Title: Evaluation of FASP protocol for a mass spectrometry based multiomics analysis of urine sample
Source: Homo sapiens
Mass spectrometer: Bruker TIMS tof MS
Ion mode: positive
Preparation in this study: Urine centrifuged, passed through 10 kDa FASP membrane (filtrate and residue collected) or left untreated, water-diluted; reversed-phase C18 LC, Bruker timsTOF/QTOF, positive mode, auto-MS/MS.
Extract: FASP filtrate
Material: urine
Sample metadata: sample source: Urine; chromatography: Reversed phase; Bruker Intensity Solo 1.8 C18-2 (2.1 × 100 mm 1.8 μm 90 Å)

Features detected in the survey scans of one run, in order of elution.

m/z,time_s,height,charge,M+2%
82.944,56,4.1e3,-,-
322.811,56,3.7e3,-,-
74.930,56,2.6e3,-,-
58.952,56,2.4e3,-,-
206.891,56,2.1e3,-,-
324.807,56,2.0e3,-,-
338.796,56,2.3e3,-,-
198.862,56,1.8e3,-,-
296.808,57,3.4e3,-,-
240.837,57,3.1e3,-,-
254.822,57,5.1e3,-,-
98.918,57,4.8e3,-,-
372.739,57,2.2e3,-,-
370.743,57,1.9e3,-,-
328.756,57,1.8e3,-,-
180.892,58,7.4e3,-,-
212.839,58,4.8e3,-,-
222.865,58,3.9e3,-,-
312.782,58,3.2e3,-,-
330.752,58,2.0e3,-,-
488.655,58,1.7e3,-,-
314.779,59,3.3e3,-,-
298.806,59,3.3e3,-,-
224.862,59,2.9e3,-,-
388.712,59,1.8e3,-,-
272.791,60,3.2e3,-,-
214.834,60,2.1e3,-,-
270.795,60,2.9e3,-,-
288.765,61,4.7e3,-,-
286.768,61,3.2e3,-,-
430.699,61,2.1e3,-,-
274.788,61,1.8e3,-,-
404.681,61,1.7e3,-,-
304.738,62,3.9e3,-,-
302.741,62,2.5e3,-,-
306.736,62,2.5e3,-,-
170.852,62,1.7e3,-,-
256.812,62,3.4e3,-,-
83.021,63,4.7e3,-,-
246.781,63,2.7e3,-,-
83.008,63,2.1e3,-,-
143.039,63,2.0e3,-,-
98.994,63,2.0e3,-,-
422.651,63,1.8e3,-,-
290.762,63,2.8e3,-,-
244.784,63,2.6e3,-,-
420.654,63,1.8e3,-,-
189.044,64,2.2e3,-,-
221.039,65,9.2e3,-,-
191.029,65,6.5e3,-,-
230.027,65,4.7e3,1,-
205.065,65,4.2e3,-,-
216.012,65,3.8e3,-,-
175.142,65,2.2e3,-,-
161.019,65,1.9e3,-,-
279.044,65,1.8e3,-,-
381.074,65,5.6e3,1,-
241.026,65,3.2e3,-,-
249.033,65,2.7e3,-,-
194.030,65,2.4e3,-,-
194.993,65,2.2e3,-,-
184.034,65,2.2e3,-,-
179.016,65,2.0e3,-,-
200.038,65,2.0e3,-,-
170.090,66,4.8e3,-,-
156.015,66,3.8e3,-,-
214.053,66,3.1e3,-,-
207.012,66,2.7e3,-,-
208.045,66,2.5e3,-,-
196.980,66,2.0e3,-,-
263.070,66,1.8e3,-,-
203.050,67,6.8e3,1,-
257.000,67,3.3e3,-,-
260.049,67,2.4e3,-,-
219.044,67,2.4e3,-,-
175.055,67,2.4e3,-,-
176.008,67,2.1e3,-,-
316.107,67,2.0e3,-,-
59.072,67,2.0e3,-,-
60.080,68,2.8e3,-,-
76.075,68,7.6e3,-,-
58.064,68,6.0e3,-,-
188.173,68,4.3e3,-,-
291.125,68,2.2e3,-,-
262.136,69,2.1e3,-,-
209.978,69,4.4e3,-,-
137.069,69,3.1e3,-,-
290.142,69,2.6e3,-,-
399.139,70,4.1e3,-,-
194.004,70,3.6e3,-,-
307.061,71,6.9e3,-,-
86.070,71,2.9e3,-,-
325.032,71,1.9e3,-,-
369.057,71,6.1e3,-,-
385.029,71,2.2e3,-,-
211.975,71,1.9e3,-,-
271.975,72,4.9e3,1,-
129.064,72,2.1e3,-,-
323.035,72,4.3e3,1,-
309.058,72,2.8e3,1,-
